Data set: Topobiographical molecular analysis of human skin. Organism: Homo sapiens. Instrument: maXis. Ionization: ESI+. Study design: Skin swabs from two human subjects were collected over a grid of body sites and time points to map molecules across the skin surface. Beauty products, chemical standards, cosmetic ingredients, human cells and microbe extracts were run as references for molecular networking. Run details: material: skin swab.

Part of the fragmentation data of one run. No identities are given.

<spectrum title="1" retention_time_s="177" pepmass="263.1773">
<mz>107.083 124.006 125.096 143.103 153.090 171.100 172.107 182.106 184.143 189.112 191.146 209.150 227.128 227.163 228.128 245.138 246.142 247.087</mz>
<intensity>10.2 6.5 55.2 8.9 12.8 61.7 13.6 9.3 10.8 43.3 11.3 11.7 100.0 13.4 24.5 84.6 14.3 6.7</intensity>
</spectrum>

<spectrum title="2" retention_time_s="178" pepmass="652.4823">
<mz>108.056 129.104 133.086 151.055 163.073 265.165 273.114 309.179 337.103 338.108 344.196 365.134 397.247 426.149 445.204 635.389 636.391 646.838</mz>
<intensity>5.3 5.9 12.1 6.4 5.5 9.3 5.5 8.5 100.0 20.1 5.7 5.7 7.6 5.7 5.5 50.8 16.1 5.9</intensity>
</spectrum>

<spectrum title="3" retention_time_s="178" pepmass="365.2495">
<mz>95.087 107.046 129.072 145.056 148.052 149.064 164.019 187.171 201.166 218.127 236.138 240.116 243.099 329.153 347.199 348.151 348.181 363.149</mz>
<intensity>27.7 37.5 24.1 36.6 42.9 24.1 24.1 65.2 24.1 29.5 100.0 24.1 50.0 27.7 59.8 24.1 49.1 25.9</intensity>
</spectrum>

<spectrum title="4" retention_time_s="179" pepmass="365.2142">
<mz>109.101 133.102 145.058 148.054 151.111 162.020 169.122 179.047 180.049 185.114 201.093 236.138 244.133 329.154 330.139 331.141 347.161 348.149</mz>
<intensity>33.8 15.6 46.4 25.9 47.1 100.0 47.9 80.6 30.4 27.4 25.1 60.1 17.5 26.6 78.7 19.8 29.7 43.3</intensity>
</spectrum>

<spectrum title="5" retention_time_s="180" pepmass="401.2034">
<mz>144.056 156.055 167.070 205.084 208.052 209.058 215.071 217.086 247.094 264.076 272.150 315.088 319.094 330.107 331.116 351.121 383.148 384.148</mz>
<intensity>26.3 33.3 84.6 28.6 30.0 24.4 24.4 100.0 26.6 24.1 43.1 24.9 26.6 75.9 73.1 57.1 79.2 27.2</intensity>
</spectrum>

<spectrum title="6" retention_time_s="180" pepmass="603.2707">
<mz>185.044 197.083 205.082 235.096 265.104 291.122 293.147 307.154 323.136 335.140 337.182 365.137 402.178 519.170 519.671 600.198 600.695 601.299</mz>
<intensity>20.9 38.9 20.3 20.9 26.2 40.7 100.0 25.6 21.5 19.8 20.9 35.4 20.9 23.2 30.2 45.3 46.5 21.5</intensity>
</spectrum>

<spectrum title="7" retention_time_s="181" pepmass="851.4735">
<mz>125.095 130.049 131.083 147.076 203.082 228.077 236.960 254.140 271.163 272.166 283.139 293.128 418.220 506.282 579.249 579.286 580.231 603.193</mz>
<intensity>17.6 33.6 12.5 13.3 9.4 9.8 10.9 9.4 100.0 39.5 14.8 10.5 10.5 16.4 12.1 16.4 10.2 10.2</intensity>
</spectrum>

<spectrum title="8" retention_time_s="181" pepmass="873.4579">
<mz>112.046 151.040 195.124 217.082 271.166 276.119 283.133 286.107 293.148 294.152 295.152 313.173 409.262 457.240 507.301 599.906 603.201 605.206</mz>
<intensity>5.4 5.7 5.9 5.4 5.9 8.5 5.7 6.4 100.0 18.9 8.7 5.7 7.3 5.9 8.7 7.8 33.0 8.0</intensity>
</spectrum>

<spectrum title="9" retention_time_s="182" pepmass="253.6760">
<mz>116.017 125.096 144.012 144.102 162.023 162.111 163.026 164.016 186.131 202.135 203.132 211.094 219.103 221.079 231.144 245.136 246.135 251.128</mz>
<intensity>19.8 2.5 23.3 4.6 100.0 4.7 6.9 6.6 3.6 36.0 4.6 2.5 2.6 2.6 3.4 29.7 2.4 3.7</intensity>
</spectrum>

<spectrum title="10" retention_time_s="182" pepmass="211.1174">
<mz>89.040 105.035 106.039 106.075 125.989 133.103 135.074 135.118 145.027 149.058 153.095 155.106 167.109 171.101 177.060 184.132 209.077 209.119</mz>
<intensity>53.0 100.0 57.1 46.9 46.9 51.0 79.6 85.7 53.0 85.7 57.1 46.9 46.9 49.0 91.8 46.9 59.2 46.9</intensity>
</spectrum>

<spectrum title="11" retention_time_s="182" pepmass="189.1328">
<mz>91.056 97.101 107.058 107.085 108.090 123.120 125.095 126.100 135.077 143.103 144.106 149.967 153.091 171.020 171.100 172.103 184.162 187.117</mz>
<intensity>2.9 18.7 2.8 12.8 2.8 2.9 100.0 4.8 9.7 8.9 2.9 3.1 12.7 3.4 35.0 13.3 3.5 5.1</intensity>
</spectrum>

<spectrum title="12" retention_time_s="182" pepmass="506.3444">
<mz>113.095 128.148 150.135 189.155 207.068 211.096 265.141 267.159 269.168 270.181 299.010 303.157 326.104 382.159 414.144 415.180 416.125 447.216</mz>
<intensity>40.0 41.5 38.4 38.4 38.4 41.5 100.0 76.9 50.8 36.9 36.9 50.8 36.9 38.4 40.0 38.4 43.1 60.0</intensity>
</spectrum>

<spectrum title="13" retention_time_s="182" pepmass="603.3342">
<mz>171.035 181.045 183.033 191.036 209.049 210.049 227.059 228.060 245.069 246.071 263.079 264.082 265.139 365.137 415.163 416.167 417.165 433.174</mz>
<intensity>4.7 4.8 4.5 4.4 29.2 4.6 48.0 4.9 39.5 10.5 21.3 7.2 4.5 6.2 100.0 34.8 6.6 8.8</intensity>
</spectrum>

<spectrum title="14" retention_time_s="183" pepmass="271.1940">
<mz>97.101 100.960 111.051 125.096 126.098 129.065 130.049 131.053 142.122 147.076 172.063 173.067 208.128 210.112 225.160 253.154 261.086 269.140</mz>
<intensity>8.8 8.5 9.1 47.6 8.5 10.7 100.0 15.6 9.4 29.6 31.9 13.0 9.1 9.4 8.8 26.4 9.1 9.1</intensity>
</spectrum>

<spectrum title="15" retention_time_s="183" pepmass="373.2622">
<mz>105.069 107.084 109.101 119.084 121.101 123.081 123.117 133.101 135.116 137.095 151.145 175.147 185.115 193.159 194.162 211.169 212.173 215.103</mz>
<intensity>2.4 4.0 15.7 5.3 3.3 4.7 3.0 4.2 22.2 8.1 4.8 12.6 3.7 40.6 6.3 100.0 14.1 4.0</intensity>
</spectrum>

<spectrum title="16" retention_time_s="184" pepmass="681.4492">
<mz>110.069 129.103 143.120 171.110 243.100 271.161 307.151 308.157 337.105 338.111 339.135 339.178 365.136 366.136 367.212 395.201 526.326 620.833</mz>
<intensity>5.6 11.2 7.4 7.3 10.6 7.4 15.1 6.5 57.0 22.4 7.1 5.6 100.0 27.8 6.5 12.3 6.7 8.6</intensity>
</spectrum>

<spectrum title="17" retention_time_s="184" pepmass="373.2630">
<mz>109.100 121.098 123.080 133.085 133.103 135.116 149.056 151.109 155.104 175.149 179.068 193.157 211.169 212.171 213.174 219.064 221.082 343.141</mz>
<intensity>19.5 12.6 7.6 7.6 8.7 15.8 6.7 13.7 7.2 9.5 6.5 31.4 100.0 15.4 6.7 9.3 6.5 9.1</intensity>
</spectrum>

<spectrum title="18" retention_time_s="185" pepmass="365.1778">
<mz>99.045 102.066 124.077 128.062 133.080 156.103 169.120 177.113 185.115 187.147 255.818 263.194 274.193 304.928 319.709 327.220 345.156 363.179</mz>
<intensity>67.4 56.5 52.2 56.5 58.7 54.4 52.2 100.0 52.2 63.0 58.7 52.2 54.4 69.6 52.2 56.5 82.6 93.5</intensity>
</spectrum>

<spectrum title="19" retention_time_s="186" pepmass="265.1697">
<mz>131.051 139.110 147.113 148.091 169.011 191.108 195.004 196.130 198.104 203.034 203.068 207.138 209.114 210.118 229.142 231.136 249.149 263.125</mz>
<intensity>60.7 42.6 44.3 41.0 42.6 42.6 41.0 44.3 42.6 70.5 44.3 72.1 100.0 68.9 52.5 50.8 77.0 78.7</intensity>
</spectrum>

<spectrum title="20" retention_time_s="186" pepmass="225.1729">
<mz>99.042 112.046 123.077 126.056 135.127 137.095 149.069 150.135 163.115 165.129 171.116 173.092 181.122 189.128 207.138 208.143 209.118 223.090</mz>
<intensity>12.0 10.6 17.4 7.9 8.7 22.3 7.9 8.2 9.5 15.5 12.5 16.6 11.4 12.8 100.0 27.2 9.0 11.4</intensity>
</spectrum>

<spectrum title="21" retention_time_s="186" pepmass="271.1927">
<mz>97.101 101.071 107.087 125.095 126.096 129.065 130.050 131.053 142.121 143.124 147.077 148.073 208.131 225.162 253.156 254.138 255.143 269.135</mz>
<intensity>4.9 5.7 4.9 47.5 5.4 41.1 100.0 10.6 22.3 5.6 76.7 5.1 6.7 6.1 7.3 26.5 6.5 8.4</intensity>
</spectrum>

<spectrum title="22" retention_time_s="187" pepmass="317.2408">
<mz>105.033 107.047 107.085 129.062 130.049 133.065 145.013 145.106 147.076 148.080 149.059 150.061 153.126 187.112 250.067 282.170 299.196 300.197</mz>
<intensity>25.1 10.2 10.5 7.3 11.6 8.6 7.6 8.4 20.5 7.0 100.0 27.5 10.0 7.0 7.8 11.1 10.5 7.0</intensity>
</spectrum>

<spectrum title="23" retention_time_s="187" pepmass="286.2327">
<mz>103.055 127.074 131.085 147.977 153.129 179.005 191.065 226.010 227.127 228.133 231.046 251.130 254.114 267.050 269.142 271.117 273.117 278.874</mz>
<intensity>17.0 17.0 18.9 16.4 15.7 17.0 16.4 16.4 100.0 22.6 17.6 20.1 19.5 16.4 25.2 20.8 18.2 16.4</intensity>
</spectrum>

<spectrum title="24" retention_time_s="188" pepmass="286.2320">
<mz>105.032 105.074 123.083 139.109 140.142 182.117 199.012 209.124 218.156 227.126 228.133 245.049 249.155 249.259 255.142 266.079 268.263 269.139</mz>
<intensity>37.3 20.3 22.0 36.4 21.2 28.0 21.2 31.4 21.2 100.0 40.7 32.2 22.0 22.0 25.4 21.2 21.2 31.4</intensity>
</spectrum>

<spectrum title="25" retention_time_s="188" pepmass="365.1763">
<mz>109.061 129.063 131.085 135.081 155.094 165.087 194.125 195.027 223.129 227.070 243.145 248.139 302.126 313.110 321.146 329.167 345.144 363.218</mz>
<intensity>18.8 18.8 18.8 18.8 18.8 19.6 21.1 18.8 18.8 18.8 20.3 100.0 22.6 19.6 21.1 20.3 18.8 27.8</intensity>
</spectrum>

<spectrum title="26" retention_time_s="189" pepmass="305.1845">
<mz>105.069 116.017 121.040 133.099 139.049 155.071 161.133 162.023 185.123 186.121 207.125 216.132 245.133 251.133 259.135 274.885 289.141 303.213</mz>
<intensity>32.1 27.7 38.7 28.5 67.9 31.4 30.7 65.0 35.8 26.3 90.5 33.6 100.0 28.5 41.6 28.5 42.3 42.3</intensity>
</spectrum>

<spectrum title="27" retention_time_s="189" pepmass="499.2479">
<mz>104.066 107.050 108.050 109.026 139.043 258.084 271.061 325.096 337.101 338.111 379.157 381.153 401.246 409.653 415.664 458.185 496.689 497.184</mz>
<intensity>33.7 53.5 31.4 30.2 29.1 57.0 30.2 41.8 100.0 40.7 30.2 30.2 31.4 31.4 30.2 30.2 43.0 30.2</intensity>
</spectrum>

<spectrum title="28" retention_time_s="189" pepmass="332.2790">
<mz>105.034 121.099 137.045 148.060 149.059 150.063 153.127 159.119 165.086 165.888 171.097 183.036 183.141 213.107 232.013 232.097 258.076 310.919</mz>
<intensity>18.9 6.6 4.4 7.0 100.0 8.6 4.9 4.6 5.5 5.1 6.4 4.4 4.4 5.7 4.8 4.6 5.1 4.8</intensity>
</spectrum>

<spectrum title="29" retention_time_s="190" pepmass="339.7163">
<mz>105.033 144.009 162.019 163.074 181.051 184.158 200.118 277.142 279.161 288.162 293.157 294.154 307.189 309.084 337.103 337.167 338.106 338.175</mz>
<intensity>11.1 9.2 8.8 47.8 8.6 8.6 5.8 6.2 14.8 10.5 9.2 6.4 7.9 6.9 100.0 9.6 72.6 11.8</intensity>
</spectrum>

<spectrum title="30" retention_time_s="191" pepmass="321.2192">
<mz>116.016 125.131 143.141 144.010 162.022 163.025 164.019 179.050 195.154 201.131 287.146 304.156 305.159 306.156 319.152</mz>
<intensity>7.6 2.8 2.5 15.3 100.0 7.0 4.4 3.7 2.1 6.0 2.6 23.8 3.8 2.2 2.4</intensity>
</spectrum>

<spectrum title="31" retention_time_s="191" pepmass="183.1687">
<mz>95.009 96.090 108.019 110.038 114.029 117.893 121.097 123.047 125.134 128.977 135.083 151.076 153.058 155.109 156.138 157.142 164.133 181.049</mz>
<intensity>4.7 5.8 4.3 4.5 4.5 4.8 4.3 4.8 4.7 4.5 4.7 4.7 6.9 4.5 100.0 9.1 4.7 43.2</intensity>
</spectrum>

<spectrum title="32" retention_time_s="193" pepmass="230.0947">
<mz>105.033 106.037 123.052 149.059 150.040 150.063 151.067 164.982 179.000 191.093 192.028 193.168 209.153 211.095 212.100 212.133 215.026 219.155</mz>
<intensity>33.6 8.9 3.3 100.0 4.0 19.7 4.7 4.7 4.7 3.3 3.1 3.1 6.2 63.3 13.9 4.4 4.2 3.2</intensity>
</spectrum>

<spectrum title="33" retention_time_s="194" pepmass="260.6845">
<mz>88.025 95.084 97.063 102.058 116.017 132.091 144.011 144.103 162.022 209.143 210.139 225.148 239.104 252.142 258.103 258.175 259.120 259.175</mz>
<intensity>15.4 17.3 17.9 15.4 30.8 14.7 35.3 15.4 100.0 40.4 17.3 29.5 16.0 33.3 17.9 16.7 20.5 25.0</intensity>
</spectrum>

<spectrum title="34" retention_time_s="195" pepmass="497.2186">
<mz>97.030 109.030 123.046 125.058 127.042 151.039 152.045 154.064 169.048 185.080 233.101 275.093 295.081 296.096 313.092 314.098 337.105 495.274</mz>
<intensity>5.7 5.2 7.8 15.8 5.4 100.0 5.7 5.3 24.0 42.9 5.8 5.7 17.5 5.2 33.3 5.4 8.9 6.3</intensity>
</spectrum>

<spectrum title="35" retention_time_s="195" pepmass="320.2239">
<mz>143.073 162.018 163.146 165.166 177.029 181.159 183.177 194.098 198.095 199.170 200.172 212.134 257.157 290.165 301.101 304.194 305.196 311.097</mz>
<intensity>9.4 6.1 6.9 8.4 7.3 37.5 10.1 5.4 5.4 100.0 9.2 5.4 5.9 5.4 8.4 15.1 6.3 5.9</intensity>
</spectrum>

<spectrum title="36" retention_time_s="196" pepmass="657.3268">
<mz>143.116 151.116 163.075 167.094 181.050 182.052 185.119 199.056 301.698 325.096 339.040 339.157 343.100 372.159 433.937 451.257 493.181 654.592</mz>
<intensity>9.2 9.2 8.2 9.9 100.0 9.5 8.9 17.4 11.5 15.1 8.2 8.2 30.6 8.2 10.2 8.9 9.2 11.5</intensity>
</spectrum>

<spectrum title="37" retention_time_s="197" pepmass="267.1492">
<mz>121.062 122.105 143.106 144.011 148.050 149.058 165.088 168.133 183.084 189.103 200.070 209.115 215.763 219.089 231.134 245.048 249.147 265.136</mz>
<intensity>54.3 29.3 27.2 26.1 26.1 27.2 34.8 40.2 28.3 33.7 29.3 38.0 32.6 27.2 63.0 35.9 40.2 100.0</intensity>
</spectrum>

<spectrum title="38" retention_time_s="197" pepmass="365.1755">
<mz>124.084 124.994 125.093 177.038 184.070 195.100 196.100 205.063 243.102 244.057 251.126 260.168 292.209 309.168 313.163 347.149 363.146 363.179</mz>
<intensity>15.2 15.9 15.2 15.9 22.6 25.6 23.8 20.7 17.1 16.5 100.0 18.3 18.3 67.1 16.5 21.3 22.6 36.6</intensity>
</spectrum>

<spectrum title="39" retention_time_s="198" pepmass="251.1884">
<mz>115.052 121.099 128.064 139.073 164.021 166.057 170.052 173.114 184.153 188.079 191.113 195.104 204.092 209.084 209.146 215.028 215.054 237.085</mz>
<intensity>92.8 89.3 78.5 75.0 85.7 85.7 89.3 78.5 89.3 82.2 100.0 78.5 92.8 82.2 89.3 92.8 92.8 78.5</intensity>
</spectrum>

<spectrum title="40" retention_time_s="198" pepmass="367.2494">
<mz>167.068 184.073 185.113 195.100 197.128 207.097 243.094 248.095 251.123 252.126 290.084 294.143 309.166 310.168 329.192 349.141 365.135 365.187</mz>
<intensity>3.1 5.5 5.3 4.5 3.5 3.1 6.0 3.1 22.9 6.4 3.2 3.3 17.7 4.4 4.0 3.2 100.0 13.2</intensity>
</spectrum>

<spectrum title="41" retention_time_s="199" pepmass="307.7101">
<mz>109.061 116.013 144.009 151.111 161.088 173.133 175.116 185.137 211.171 219.158 235.090 245.134 251.123 256.165 289.082 299.044 305.141 306.206</mz>
<intensity>28.4 26.7 49.1 22.4 38.8 25.0 23.3 24.1 25.9 100.0 25.0 24.1 63.0 36.2 25.9 24.1 27.6 35.3</intensity>
</spectrum>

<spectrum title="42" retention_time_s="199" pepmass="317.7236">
<mz>105.032 130.050 135.119 139.049 145.064 147.077 149.059 150.063 162.023 179.047 221.172 222.115 229.172 281.178 283.148 299.195 302.173 302.866</mz>
<intensity>35.2 12.5 13.9 14.3 15.3 21.6 100.0 35.9 17.8 13.6 14.6 11.2 16.7 11.5 12.5 14.3 16.0 12.2</intensity>
</spectrum>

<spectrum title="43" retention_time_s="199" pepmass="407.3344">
<mz>103.050 123.043 140.144 143.101 149.062 150.121 150.141 151.138 169.091 173.140 184.084 209.077 215.025 273.071 359.244 369.081 405.022 405.196</mz>
<intensity>52.2 47.9 60.9 56.5 95.7 100.0 69.6 71.7 58.7 50.0 52.2 89.2 63.1 50.0 50.0 60.9 58.7 67.4</intensity>
</spectrum>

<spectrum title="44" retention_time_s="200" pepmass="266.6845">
<mz>121.063 123.087 157.113 162.020 163.073 169.101 195.087 215.144 224.789 244.149 247.131 249.153 258.142 259.142 264.864 265.104 265.139 265.178</mz>
<intensity>24.7 17.5 27.7 45.2 17.5 21.1 21.7 42.8 18.1 20.5 22.9 19.9 100.0 22.3 18.1 19.3 69.3 22.3</intensity>
</spectrum>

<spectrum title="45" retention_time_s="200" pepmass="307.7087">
<mz>123.118 144.100 150.123 162.017 163.110 167.104 219.157 256.158 265.136 266.118 275.122 291.194 298.672 299.156 299.268 299.675 305.139 306.142</mz>
<intensity>15.6 18.4 17.3 29.6 16.8 21.2 100.0 20.1 15.1 15.1 20.1 17.3 17.9 24.6 17.9 30.2 35.2 16.2</intensity>
</spectrum>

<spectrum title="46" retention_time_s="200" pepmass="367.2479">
<mz>112.086 128.062 130.076 140.075 143.099 155.084 184.074 195.043 208.075 243.100 251.124 291.153 293.133 309.164 310.168 338.107 365.135 365.191</mz>
<intensity>3.0 2.9 2.9 3.4 3.4 2.9 6.3 5.3 3.0 4.4 6.7 4.4 6.1 3.6 3.1 3.1 100.0 8.9</intensity>
</spectrum>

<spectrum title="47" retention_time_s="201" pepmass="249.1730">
<mz>93.074 108.009 125.107 133.098 138.981 153.022 173.050 178.997 184.076 186.062 194.164 201.039 202.090 209.067 227.075 231.099 231.142 232.121</mz>
<intensity>70.0 66.7 73.3 80.0 86.7 76.7 70.0 70.0 76.7 66.7 80.0 70.0 66.7 83.3 80.0 73.3 70.0 100.0</intensity>
</spectrum>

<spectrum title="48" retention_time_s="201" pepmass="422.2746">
<mz>111.047 128.106 130.047 171.075 181.043 211.140 239.139 240.141 255.054 255.141 257.148 267.072 345.159 345.234 355.249 360.130 387.185 404.214</mz>
<intensity>7.5 19.5 6.9 22.7 7.5 18.9 100.0 16.5 7.2 9.3 26.7 7.7 6.9 6.9 6.9 10.7 10.9 9.3</intensity>
</spectrum>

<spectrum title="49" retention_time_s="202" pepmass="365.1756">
<mz>99.054 105.032 129.069 145.059 184.074 193.120 209.112 247.084 251.127 265.152 267.082 291.150 309.166 327.110 331.178 357.268 363.150 363.177</mz>
<intensity>65.8 63.4 100.0 87.8 92.6 63.4 63.4 95.1 73.2 65.8 68.2 75.6 90.2 68.2 85.4 63.4 82.9 90.2</intensity>
</spectrum>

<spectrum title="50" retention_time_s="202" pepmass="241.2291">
<mz>109.065 123.042 123.117 163.131 184.095 203.094 209.065 209.155 216.091 221.113 223.131 225.144 228.077 232.083 237.067 239.090 239.126 239.199</mz>
<intensity>33.8 35.1 100.0 35.1 33.8 38.9 50.6 48.0 35.1 40.2 61.0 42.9 36.3 42.9 40.2 80.5 42.9 37.7</intensity>
</spectrum>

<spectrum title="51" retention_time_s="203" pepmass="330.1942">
<mz>105.033 107.088 111.082 137.059 149.060 150.062 167.071 167.141 213.094 271.110 277.179 283.090 287.089 289.130 294.181 295.187 307.142 308.144</mz>
<intensity>13.1 4.4 4.7 4.8 100.0 7.4 8.1 11.9 4.5 4.5 4.8 7.5 6.4 6.4 4.5 7.5 13.9 6.6</intensity>
</spectrum>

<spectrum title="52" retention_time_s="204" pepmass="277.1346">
<mz>121.930 125.098 133.062 139.005 147.115 157.104 159.161 160.995 163.050 168.133 175.819 191.145 192.053 193.118 206.105 207.068 229.175 262.137</mz>
<intensity>55.3 57.4 48.9 70.2 87.2 57.4 48.9 51.1 53.2 51.1 51.1 48.9 51.1 100.0 53.2 63.8 55.3 65.9</intensity>
</spectrum>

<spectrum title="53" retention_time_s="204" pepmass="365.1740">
<mz>97.067 106.030 122.025 123.083 128.078 141.088 165.083 183.098 225.168 243.102 249.141 251.058 251.125 267.062 283.122 297.163 363.177 363.213</mz>
<intensity>50.9 45.3 67.9 43.4 45.3 60.4 49.0 43.4 45.3 75.5 52.8 43.4 100.0 52.8 43.4 45.3 50.9 56.6</intensity>
</spectrum>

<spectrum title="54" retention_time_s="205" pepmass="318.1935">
<mz>97.010 107.049 129.055 133.063 139.051 140.048 147.082 149.059 150.062 187.112 201.111 220.133 221.034 229.090 281.153 283.154 299.194 316.214</mz>
<intensity>18.3 100.0 17.1 19.6 28.3 16.7 20.0 36.7 37.5 30.0 45.0 18.3 15.8 65.8 34.6 30.4 28.3 21.7</intensity>
</spectrum>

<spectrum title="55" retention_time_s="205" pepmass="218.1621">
<mz>101.059 105.033 111.045 125.102 129.054 130.058 133.048 137.093 142.133 145.121 156.076 159.066 165.091 173.126 183.101 196.091 201.111 202.116</mz>
<intensity>12.0 3.3 8.0 2.5 17.3 7.3 2.3 2.4 2.3 2.7 2.3 2.8 3.1 2.6 3.0 2.7 100.0 9.1</intensity>
</spectrum>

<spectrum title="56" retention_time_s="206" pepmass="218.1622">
<mz>101.059 111.044 112.044 123.074 129.054 139.009 147.060 165.095 169.058 171.015 177.095 183.101 191.098 201.113 202.069 202.115 207.095 215.095</mz>
<intensity>8.6 11.7 4.0 4.9 11.4 4.7 9.1 7.4 4.7 5.4 4.4 14.7 4.4 100.0 4.6 6.8 4.7 5.1</intensity>
</spectrum>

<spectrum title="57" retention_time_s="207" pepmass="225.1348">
<mz>100.978 105.032 109.101 111.079 123.076 127.073 133.099 135.078 143.082 151.110 153.088 161.095 191.140 197.078 207.100 207.144 209.151 223.094</mz>
<intensity>7.6 9.9 14.5 7.6 12.8 14.8 22.1 7.8 7.6 10.5 11.6 10.8 9.3 7.8 18.3 15.7 10.5 100.0</intensity>
</spectrum>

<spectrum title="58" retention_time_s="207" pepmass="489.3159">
<mz>110.070 116.063 121.064 124.044 175.145 178.020 219.091 221.151 239.161 250.149 266.070 293.214 451.160 471.250 472.248 472.328 486.585 487.232</mz>
<intensity>51.9 51.9 67.3 50.0 48.1 48.1 48.1 100.0 75.0 67.3 78.8 92.3 55.7 100.0 50.0 75.0 50.0 51.9</intensity>
</spectrum>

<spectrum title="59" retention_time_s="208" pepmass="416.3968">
<mz>91.057 98.099 106.051 117.057 141.091 155.104 171.076 179.046 238.192 243.130 251.124 267.102 300.214 318.037 336.238 366.110 382.297 400.304</mz>
<intensity>51.6 77.9 30.5 30.5 41.1 36.9 29.5 100.0 29.5 30.5 32.6 29.5 70.5 29.5 30.5 31.6 62.1 60.0</intensity>
</spectrum>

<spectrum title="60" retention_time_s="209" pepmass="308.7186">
<mz>99.081 116.016 144.011 144.100 162.021 162.108 164.018 179.049 211.163 220.166 221.171 257.170 258.172 299.679 300.177 300.680 301.184 307.160</mz>
<intensity>3.5 5.0 6.2 6.5 21.7 5.2 4.0 4.6 4.2 100.0 4.6 28.3 4.2 12.7 30.7 12.9 8.0 15.1</intensity>
</spectrum>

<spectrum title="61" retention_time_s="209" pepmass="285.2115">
<mz>95.050 101.067 121.102 129.064 130.050 131.049 139.112 147.077 148.078 156.138 157.098 158.107 181.118 238.143 240.163 267.085 267.175 268.156</mz>
<intensity>9.1 18.9 11.7 44.3 100.0 11.4 18.9 78.2 20.5 20.8 13.7 8.5 8.5 8.8 10.7 8.8 11.7 40.1</intensity>
</spectrum>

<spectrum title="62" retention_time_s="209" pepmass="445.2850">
<mz>97.011 130.049 139.056 141.035 143.023 179.047 184.077 233.074 249.186 329.116 330.120 331.132 332.136 333.133 343.219 427.226 443.223 443.276</mz>
<intensity>6.0 6.3 8.8 9.3 8.5 7.6 5.9 12.6 7.1 31.6 12.2 100.0 19.8 7.1 6.5 6.6 20.1 10.1</intensity>
</spectrum>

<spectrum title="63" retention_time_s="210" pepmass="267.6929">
<mz>116.015 139.113 144.008 145.013 162.021 182.066 183.102 184.162 193.080 215.775 216.148 244.185 250.145 258.169 259.149 260.158 265.137 266.146</mz>
<intensity>18.5 9.4 19.9 12.5 100.0 8.1 21.5 8.1 8.8 8.1 55.6 8.4 8.1 9.8 34.4 8.1 21.5 9.8</intensity>
</spectrum>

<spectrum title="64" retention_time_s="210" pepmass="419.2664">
<mz>91.056 99.043 109.063 116.018 163.147 167.070 179.046 205.082 205.158 223.170 224.173 233.083 241.179 242.186 326.179 361.155 402.204 403.194</mz>
<intensity>12.3 7.6 14.7 8.8 7.4 7.6 12.8 7.4 8.6 100.0 19.2 8.8 97.8 21.1 20.9 10.1 13.5 8.1</intensity>
</spectrum>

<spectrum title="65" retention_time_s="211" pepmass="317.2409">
<mz>105.032 107.050 116.016 129.064 130.050 143.085 144.007 147.076 149.059 150.062 153.127 162.024 165.072 188.163 281.184 282.172 299.196 300.180</mz>
<intensity>37.8 25.7 14.6 17.8 73.6 12.7 13.3 49.8 100.0 33.6 44.1 19.7 16.5 15.6 15.9 25.4 47.6 11.1</intensity>
</spectrum>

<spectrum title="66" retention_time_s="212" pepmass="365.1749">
<mz>106.069 162.039 181.089 189.163 207.176 223.171 224.172 225.183 241.177 242.181 256.153 309.165 327.182 346.205 362.195 362.950 363.178 363.206</mz>
<intensity>30.5 32.9 30.5 30.5 92.7 78.0 96.3 52.4 100.0 53.6 31.7 54.9 31.7 52.4 35.3 32.9 54.9 52.4</intensity>
</spectrum>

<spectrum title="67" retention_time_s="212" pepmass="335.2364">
<mz>116.015 144.011 157.162 162.022 163.025 164.020 215.146 317.113 318.172 319.178 333.244</mz>
<intensity>5.6 7.2 2.1 100.0 8.1 2.4 6.7 3.0 22.4 4.0 3.8</intensity>
</spectrum>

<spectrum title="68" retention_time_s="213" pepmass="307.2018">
<mz>107.049 109.064 129.099 131.049 133.068 158.076 162.020 171.080 173.097 175.112 187.113 189.130 191.140 213.126 215.146 273.183 290.140 291.195</mz>
<intensity>52.6 14.2 12.6 100.0 21.5 17.8 18.6 16.6 29.2 13.0 27.9 18.2 17.0 22.7 16.2 12.2 14.2 21.1</intensity>
</spectrum>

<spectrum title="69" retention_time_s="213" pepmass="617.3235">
<mz>107.048 131.101 201.005 239.152 285.179 289.093 307.153 317.115 327.146 335.197 365.126 374.433 441.274 460.200 614.242 614.746 615.250 615.761</mz>
<intensity>26.3 32.3 26.3 34.3 100.0 28.3 35.3 47.5 31.3 77.8 36.4 27.3 27.3 27.3 38.4 32.3 42.4 37.4</intensity>
</spectrum>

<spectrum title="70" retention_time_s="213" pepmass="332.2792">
<mz>105.032 116.013 144.012 145.049 149.060 150.063 153.125 155.107 162.022 171.099 215.149 237.003 255.159 272.156 273.169 274.168 295.152 318.173</mz>
<intensity>10.6 5.9 5.2 11.1 100.0 6.0 3.6 3.4 45.7 3.8 5.7 3.0 12.8 3.1 6.4 3.6 5.1 10.7</intensity>
</spectrum>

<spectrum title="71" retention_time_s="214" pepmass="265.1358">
<mz>115.052 116.015 128.061 144.011 145.067 147.046 162.022 173.060 174.061 190.062 203.068 205.085 206.088 214.166 216.150 217.086 235.090 265.139</mz>
<intensity>43.8 46.8 25.5 25.5 20.6 29.6 43.8 77.5 24.0 40.8 19.8 100.0 22.9 22.1 67.8 25.5 21.0 34.1</intensity>
</spectrum>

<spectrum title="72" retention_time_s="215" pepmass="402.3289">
<mz>145.049 163.148 167.070 195.172 197.152 205.087 217.087 225.182 307.189 323.124 323.181 330.106 331.123 351.121 367.209 383.151 386.196 400.268</mz>
<intensity>14.8 6.9 5.0 5.1 9.4 7.7 3.7 12.7 3.7 3.7 5.4 7.9 3.7 8.4 3.7 3.7 4.6 100.0</intensity>
</spectrum>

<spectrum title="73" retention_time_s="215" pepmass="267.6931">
<mz>116.017 130.088 144.011 144.099 145.067 162.022 162.111 163.022 163.119 195.174 205.086 206.086 216.151 218.098 235.098 238.066 249.146 259.150</mz>
<intensity>23.4 8.1 23.6 11.0 13.5 100.0 17.3 7.4 9.9 7.7 14.9 10.4 59.0 10.4 15.1 10.1 7.4 29.5</intensity>
</spectrum>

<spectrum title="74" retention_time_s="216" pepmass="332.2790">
<mz>105.033 107.050 111.082 121.097 135.117 144.045 145.049 149.060 150.063 191.110 193.117 211.139 255.156 256.167 273.170 295.188 297.147 312.052</mz>
<intensity>21.3 9.9 3.3 3.7 3.6 4.6 20.4 100.0 10.0 4.5 4.0 3.6 12.5 3.4 15.2 5.4 3.9 3.4</intensity>
</spectrum>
